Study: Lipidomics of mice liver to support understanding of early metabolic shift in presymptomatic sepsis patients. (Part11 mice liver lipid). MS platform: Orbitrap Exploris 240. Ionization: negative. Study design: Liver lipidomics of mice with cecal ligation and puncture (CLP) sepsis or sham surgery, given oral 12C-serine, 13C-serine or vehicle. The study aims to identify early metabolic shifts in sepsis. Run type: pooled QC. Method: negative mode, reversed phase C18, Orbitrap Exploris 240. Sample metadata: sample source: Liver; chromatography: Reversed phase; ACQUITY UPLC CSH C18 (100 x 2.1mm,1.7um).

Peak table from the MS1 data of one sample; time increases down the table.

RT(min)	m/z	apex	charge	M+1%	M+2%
6.15	763.561	2.4e5	-	-	-
6.15	996.047	1.9e5	-	-	-
6.15	980.079	1.7e5	-	-	-
6.15	902.214	1.5e5	-	-	-
6.15	931.133	1.4e5	1	86	-
6.15	921.105	1.2e5	-	-	-
6.15	934.437	1.2e5	-	-	-
6.15	1040.208	1.1e5	-	-	-
6.15	862.560	8.8e4	-	-	-
6.15	322.887	8.7e4	-	-	-
6.16	921.181	4.6e5	1	56	48
6.16	877.580	2.3e5	-	-	-
6.16	960.143	1.9e5	1	65	60
6.16	893.155	1.8e5	-	-	-
6.16	1032.513	1.7e5	-	-	-
6.16	923.104	1.6e5	1	43	-
6.16	939.156	1.3e5	-	-	-
6.16	912.195	1.1e5	1	90	-
6.16	872.466	9.7e4	-	-	-
6.17	1017.085	3.2e5	1	98	-
6.17	1015.165	2.4e5	1	85	85
6.17	993.186	2.1e5	1	55	-
6.17	898.202	1.8e5	-	-	-
6.17	813.488	1.4e5	-	-	-
6.17	970.540	1.4e5	-	-	-
6.17	1104.141	1.1e5	1	102	-
6.17	938.212	9.8e4	-	-	-
6.17	227.492	8.0e4	-	-	-
6.18	991.188	3.7e5	-	-	-
6.18	919.183	3.1e5	-	-	-
6.18	760.492	3.0e5	1	49	-
6.18	1016.086	2.9e5	-	-	-
6.18	964.523	2.4e5	1	56	-
6.18	979.078	1.9e5	-	-	-
6.18	997.049	9.9e4	-	-	-
6.18	854.577	8.2e4	-	-	-
6.18	955.078	8.2e4	-	-	-
6.19	902.553	3.7e5	1	72	18
6.19	876.577	3.4e5	-	-	-
6.19	992.049	1.6e5	1	84	-
6.19	1033.515	9.1e4	-	-	-
6.21	971.543	9.3e4	-	-	-
6.26	769.148	1.9e5	1	60	-
6.26	742.155	1.4e5	-	-	-
6.26	772.521	1.4e5	-	-	-
6.26	868.532	1.1e5	-	-	-
6.27	771.146	2.6e5	1	78	-
6.27	912.582	1.2e5	1	59	-
6.27	775.066	9.1e4	-	-	-
6.28	808.037	4.7e5	1	61	80
6.28	922.610	4.3e5	1	60	23
6.28	811.037	3.4e5	1	80	38
6.28	768.188	1.6e5	-	-	-
6.28	848.539	1.1e5	1	50	-
6.28	773.069	1.1e5	-	-	-
6.28	870.046	8.6e4	-	-	-
6.28	227.493	7.5e4	-	-	-
6.29	808.510	4.1e5	1	52	15
6.29	771.518	4.1e5	-	-	-
6.29	203.087	3.5e5	-	-	-
6.29	611.133	3.4e5	1	63	-
6.29	201.071	1.9e5	-	-	-
6.29	203.074	1.8e5	-	-	-
6.29	849.122	1.6e5	1	67	56
6.29	843.149	1.1e5	-	-	-
6.29	208.977	1.0e5	-	-	-
6.29	512.166	8.4e4	-	-	-
6.30	755.174	2.9e5	1	74	56
6.30	926.552	2.4e5	1	62	-
6.30	228.960	2.3e5	-	-	-
6.30	639.127	1.8e5	1	51	-
6.30	743.155	1.4e5	1	47	-
6.30	239.949	1.1e5	-	-	-
6.30	813.193	9.6e4	-	-	-
6.30	227.495	9.2e4	-	-	-
6.30	271.921	7.7e4	-	-	-
6.30	816.071	7.7e4	-	-	-
6.30	316.887	7.5e4	-	-	-
6.31	828.094	4.9e5	1	71	64
6.31	1024.505	3.6e5	1	72	25
6.31	1092.492	2.6e5	1	38	-
6.31	1086.475	1.6e5	1	41	-
6.31	868.048	1.0e5	-	-	-
6.31	758.149	9.9e4	-	-	-
6.31	912.531	9.8e4	-	-	-
6.31	257.955	9.2e4	-	-	-
6.31	1040.477	8.2e4	1	103	-
6.31	968.487	7.5e4	-	-	-
6.32	816.531	4.2e5	1	51	50
6.32	962.534	3.8e5	1	59	-
6.32	749.166	3.5e5	1	41	-
6.32	252.997	2.5e5	-	-	-
6.32	871.534	2.3e5	1	48	-
6.32	878.522	2.3e5	1	58	28
6.32	812.544	1.6e5	-	-	-
6.32	725.143	1.5e5	-	-	-
6.32	613.131	1.5e5	-	-	-
6.32	886.520	1.3e5	-	-	-
6.32	1154.463	1.2e5	1	72	-
6.32	1030.523	1.1e5	-	-	-
6.32	769.189	1.1e5	1	68	68
6.32	1007.148	1.0e5	1	82	56
6.32	1222.449	1.0e5	-	-	-
6.32	994.540	9.7e4	-	-	-
6.32	952.506	9.2e4	1	66	73
6.33	727.107	3.0e5	1	64	-
6.33	933.126	2.2e5	1	85	70
6.33	893.156	2.2e5	1	89	95
6.33	884.518	1.9e5	-	-	-
6.33	910.522	1.5e5	-	-	-
6.33	978.506	1.3e5	1	84	-
6.33	853.134	1.3e5	1	77	65
6.33	940.540	1.2e5	1	57	-
6.33	1031.530	1.2e5	-	-	-
6.33	1056.513	1.1e5	-	-	-
6.33	974.494	9.5e4	-	-	-
6.33	748.491	9.4e4	-	-	-
6.34	204.974	2.5e5	-	-	-
6.34	878.589	1.7e5	-	-	-
6.34	988.527	1.7e5	1	67	-
6.34	931.149	1.6e5	1	65	-
6.34	911.528	1.5e5	-	-	-
6.34	1014.478	1.2e5	-	-	-
6.34	881.155	9.6e4	1	49	-
6.34	535.289	9.1e4	-	-	-
6.34	896.154	9.1e4	-	-	-
6.35	946.493	1.2e5	1	66	-
6.35	819.533	8.2e4	-	-	-
6.35	212.947	7.4e4	-	-	-
6.35	880.155	7.3e4	-	-	-
6.38	211.949	7.7e4	-	-	-
6.39	607.328	2.3e5	1	40	-
6.40	255.822	1.3e5	-	-	-
6.40	494.106	9.1e4	-	-	-
6.40	313.054	8.8e4	-	-	-
6.41	229.920	1.0e5	-	-	-
6.42	1068.667	1.8e5	1	60	24
6.45	257.819	1.3e5	-	-	-
6.46	219.845	4.2e5	-	-	-
6.46	221.842	2.7e5	-	-	-
6.46	207.837	1.8e5	-	-	-
6.46	263.889	8.3e4	-	-	-
6.47	205.840	2.2e5	-	-	-
6.48	261.892	1.1e5	-	-	-
6.48	769.148	9.7e4	-	-	-
6.48	504.135	8.4e4	-	-	-
6.50	784.549	3.2e5	1	67	-
6.50	898.482	2.2e5	-	-	-
6.50	960.453	2.0e5	-	-	-
6.50	812.523	1.9e5	2	91	-
6.50	308.908	1.0e5	-	-	-
6.50	368.889	8.9e4	-	-	-
6.51	879.077	2.5e5	-	-	-
6.51	869.048	2.2e5	2	134	-
6.51	774.143	1.7e5	-	-	-
6.51	864.163	1.3e5	1	88	-
6.51	820.465	1.2e5	-	-	-
6.51	966.464	7.5e4	-	-	-
6.52	812.032	4.2e5	1	40	28
6.52	892.465	3.7e5	1	58	-
6.52	754.178	3.6e5	-	-	-
6.52	876.575	3.4e5	1	75	-
6.52	203.074	3.2e5	-	-	-
6.52	751.161	2.4e5	1	46	-
6.52	844.147	1.7e5	1	58	-
6.52	843.147	1.7e5	-	-	-
6.52	771.518	1.6e5	-	-	-
6.52	813.194	1.4e5	-	-	-
6.52	766.094	1.3e5	-	-	-
6.52	1028.440	1.3e5	-	-	-
6.52	841.071	1.2e5	1	68	-
6.52	912.542	1.0e5	-	-	-
6.53	201.071	3.1e5	-	-	-
6.53	796.512	2.8e5	1	42	-
6.53	816.070	2.2e5	-	-	-
6.53	996.555	2.0e5	1	44	-
6.53	743.155	1.9e5	-	-	-
6.53	826.099	1.9e5	-	-	-
6.53	991.541	1.8e5	-	-	-
6.53	775.141	1.6e5	-	-	-
6.53	961.455	1.6e5	-	-	-
6.53	769.188	1.5e5	-	-	-
6.53	1059.531	1.4e5	-	-	-
6.53	424.910	1.1e5	-	-	-
6.54	771.146	4.9e5	1	65	63
6.54	878.075	3.1e5	-	-	-
6.54	661.109	3.1e5	1	47	39
6.54	823.062	2.9e5	1	47	-
6.54	870.044	2.4e5	1	64	-
6.54	742.155	2.0e5	-	-	-
6.54	227.495	1.5e5	-	-	-
6.54	781.065	1.4e5	-	-	-
6.54	804.478	1.1e5	-	-	-
6.55	800.544	4.9e5	-	-	-
6.55	928.567	4.9e5	-	-	-
6.55	594.171	3.4e5	-	-	-
6.55	868.047	2.7e5	-	-	-
6.55	842.146	2.2e5	-	-	-
6.55	611.132	2.1e5	-	-	-
6.55	768.188	1.6e5	-	-	-
6.55	783.060	1.5e5	-	-	-
6.55	770.186	1.4e5	-	-	-
6.55	502.137	1.3e5	-	-	-
6.55	684.133	1.2e5	-	-	-
6.55	782.064	1.1e5	-	-	-
6.56	990.538	3.0e5	-	-	-
6.56	1058.524	2.3e5	-	-	-
6.56	567.088	2.3e5	-	-	-
6.56	440.909	7.5e4	-	-	-
6.57	788.522	2.8e5	-	-	-
6.57	594.060	2.8e5	-	-	-
6.57	246.965	1.1e5	-	-	-
6.57	804.277	1.0e5	-	-	-
6.58	929.571	3.2e5	-	-	-
6.58	801.546	2.8e5	-	-	-
6.58	592.194	1.9e5	-	-	-
6.59	551.186	2.2e5	-	-	-
6.59	576.863	1.5e5	-	-	-
6.59	590.197	1.4e5	-	-	-
6.59	321.904	1.2e5	-	-	-
6.59	638.834	1.1e5	-	-	-
6.59	736.288	1.1e5	-	-	-
6.59	245.983	8.3e4	-	-	-
6.59	566.836	7.5e4	-	-	-
6.60	569.195	3.7e5	1	48	73
6.60	310.931	2.6e5	-	-	-
6.60	508.875	2.6e5	-	-	-
6.60	789.527	1.6e5	-	-	-
6.60	250.847	1.1e5	-	-	-
6.60	528.238	1.1e5	-	-	-
6.60	378.857	9.2e4	-	-	-
6.61	440.889	4.5e5	-	-	-
6.61	248.960	3.6e5	-	-	-
6.61	378.918	3.1e5	-	-	-
6.61	570.846	2.4e5	-	-	-
6.61	561.374	1.7e5	-	-	-
6.61	456.862	1.3e5	-	-	-
6.61	246.852	1.2e5	-	-	-
6.61	204.957	8.3e4	-	-	-
6.61	486.882	7.6e4	-	-	-
6.61	356.923	7.6e4	-	-	-
6.63	288.936	4.9e5	1	15	16
6.63	519.327	3.3e5	1	33	47
6.63	339.200	2.7e5	-	-	-
6.63	563.228	1.9e5	-	-	-
6.63	599.228	1.8e5	-	-	-
6.63	265.148	1.6e5	-	-	-
6.63	544.193	1.6e5	-	-	-
6.63	248.849	1.5e5	-	-	-
6.63	579.224	1.4e5	-	-	-
6.63	560.229	1.1e5	-	-	-
6.63	274.960	1.1e5	-	-	-
6.63	446.845	1.0e5	-	-	-
6.63	531.238	1.0e5	-	-	-
6.63	309.174	1.0e5	-	-	-
6.63	624.305	1.0e5	-	-	-
6.63	541.234	9.9e4	-	-	-
6.63	604.220	9.7e4	-	-	-
6.63	365.884	9.3e4	-	-	-
6.63	305.917	9.1e4	-	-	-
6.63	647.287	8.9e4	-	-	-
6.63	272.959	8.5e4	-	-	-
6.63	294.953	8.2e4	-	-	-
6.63	592.837	8.1e4	-	-	-
6.63	940.576	7.2e4	-	-	-
6.64	325.184	4.7e5	1	24	-
6.64	485.273	4.5e5	-	-	-
6.64	225.897	3.6e5	-	-	-
6.64	566.247	3.1e5	-	-	-
6.64	215.868	2.9e5	-	-	-
6.64	343.995	2.6e5	-	-	-
6.64	810.565	2.3e5	-	-	-
6.64	217.865	2.3e5	-	-	-
6.64	352.853	1.8e5	-	-	-
6.64	248.900	1.8e5	-	-	-
6.64	241.946	1.7e5	-	-	-
6.64	575.357	1.7e5	-	-	-
6.64	205.988	1.7e5	-	-	-
6.64	561.226	1.6e5	-	-	-
6.64	512.166	1.6e5	-	-	-
6.64	560.211	1.6e5	-	-	-
6.64	974.603	1.5e5	1	63	-
6.64	229.921	1.4e5	-	-	-
6.64	609.257	1.4e5	-	-	-
6.64	420.841	1.4e5	-	-	-
6.64	227.894	1.4e5	-	-	-
6.64	305.216	1.4e5	-	-	-
6.64	620.282	1.4e5	1	43	-
6.64	562.338	1.3e5	-	-	-
6.64	554.222	1.2e5	-	-	-
6.64	361.889	1.1e5	-	-	-
6.64	568.244	1.1e5	-	-	-
6.64	367.906	1.1e5	-	-	-
6.64	322.887	1.1e5	-	-	-
6.64	562.229	1.0e5	-	-	-
6.64	293.179	1.0e5	-	-	-
6.64	299.919	9.9e4	-	-	-
6.64	624.205	9.5e4	-	-	-
6.64	252.927	9.4e4	-	-	-
6.64	552.182	9.4e4	-	-	-
6.64	231.917	8.9e4	-	-	-
6.64	319.889	8.7e4	-	-	-
6.64	429.877	8.5e4	-	-	-
6.64	320.886	8.2e4	-	-	-
6.64	565.229	7.9e4	-	-	-
6.65	896.587	3.6e5	1	52	44
6.65	297.153	3.0e5	1	20	-
6.65	529.279	2.2e5	-	-	-
6.65	226.966	2.1e5	-	-	-
6.65	229.874	1.9e5	-	-	-
6.65	937.655	1.1e5	-	-	-
6.65	545.232	8.7e4	-	-	-
6.65	822.565	8.3e4	-	-	-
6.66	544.350	3.0e5	-	-	-
6.66	277.184	2.2e5	-	-	-
6.66	291.200	2.0e5	-	-	-
6.66	530.353	1.8e5	-	-	-
6.66	930.681	1.6e5	-	-	-
6.66	664.477	1.6e5	-	-	-
6.66	505.351	1.3e5	-	-	-
6.66	1081.486	1.1e5	-	-	-
6.66	544.233	1.0e5	-	-	-
6.66	1143.455	1.0e5	-	-	-
6.66	353.200	1.0e5	-	-	-
6.66	574.360	9.9e4	-	-	-
6.66	613.480	8.1e4	-	-	-
6.67	1075.467	2.0e5	1	53	-
6.67	641.311	1.5e5	1	36	-
6.67	596.489	1.5e5	1	34	-
6.67	951.465	1.0e5	1	58	-
6.67	686.367	1.0e5	-	-	-
6.67	889.494	1.0e5	1	52	-
6.67	586.461	9.9e4	-	-	-
6.67	993.496	7.9e4	-	-	-
6.67	848.554	7.3e4	-	-	-
6.68	764.555	4.1e5	1	49	-
6.68	805.524	2.9e5	1	36	38
6.68	892.488	2.8e5	-	-	-
6.68	1013.497	2.3e5	1	68	25
6.68	1007.481	2.2e5	1	43	31
6.68	605.381	1.9e5	1	39	-
6.68	833.591	1.7e5	-	-	-
6.68	377.272	1.5e5	-	-	-
6.68	961.483	1.3e5	1	58	49
6.68	883.480	1.3e5	-	-	-
6.68	935.482	1.2e5	-	-	-
6.68	522.195	1.1e5	-	-	-
6.68	895.496	1.1e5	1	51	58
6.68	975.686	1.1e5	-	-	-
6.68	543.226	8.4e4	-	-	-
6.68	873.511	8.0e4	-	-	-
6.68	1029.470	7.9e4	-	-	-
6.68	445.238	7.5e4	-	-	-
6.69	799.527	4.8e5	-	-	-
6.69	831.528	2.5e5	1	55	21
6.69	861.541	2.3e5	1	48	-
6.69	239.903	1.7e5	-	-	-
6.69	951.526	1.6e5	1	42	-
6.69	867.501	1.4e5	1	44	54
6.69	899.514	1.3e5	1	49	-
6.69	495.244	8.7e4	-	-	-
6.69	821.503	8.3e4	-	-	-
6.70	1450.132	4.9e5	1	92	45
6.70	863.534	2.9e5	1	46	-
6.70	931.523	1.0e5	-	-	-
6.70	929.531	8.8e4	-	-	-
6.71	893.494	2.1e5	1	45	-
6.71	960.477	9.4e4	-	-	-
6.72	694.482	1.6e5	1	49	-
6.72	1042.493	8.4e4	-	-	-
6.73	687.543	2.1e5	-	-	-
6.73	313.078	1.3e5	-	-	-
6.73	227.497	7.5e4	-	-	-
6.74	940.162	3.9e5	1	66	46
6.74	939.160	3.5e5	-	-	-
6.74	1004.484	7.3e4	-	-	-
6.76	727.107	3.1e5	1	74	65
6.76	1055.536	2.6e5	-	-	-
6.76	790.540	1.5e5	-	-	-
6.76	1041.487	1.5e5	-	-	-
6.77	977.535	1.3e5	-	-	-
6.77	996.491	1.0e5	-	-	-
6.77	212.894	8.5e4	-	-	-
6.77	809.518	8.3e4	-	-	-
6.77	688.546	7.4e4	-	-	-
6.78	491.359	3.8e5	1	39	-
6.78	964.540	3.2e5	-	-	-
6.78	449.312	1.0e5	-	-	-
6.79	934.522	3.5e5	1	76	30
6.79	1110.475	2.2e5	-	-	-
6.79	984.539	2.1e5	1	66	-
6.79	877.214	1.8e5	1	67	87
6.79	212.644	1.3e5	-	-	-
6.79	1080.522	9.3e4	-	-	-
6.80	1109.476	1.3e5	-	-	-
6.80	983.527	1.1e5	-	-	-
6.80	806.493	7.9e4	-	-	-
6.81	965.543	2.5e5	1	51	-
6.81	970.494	2.1e5	1	51	34
6.81	998.493	1.8e5	1	70	56
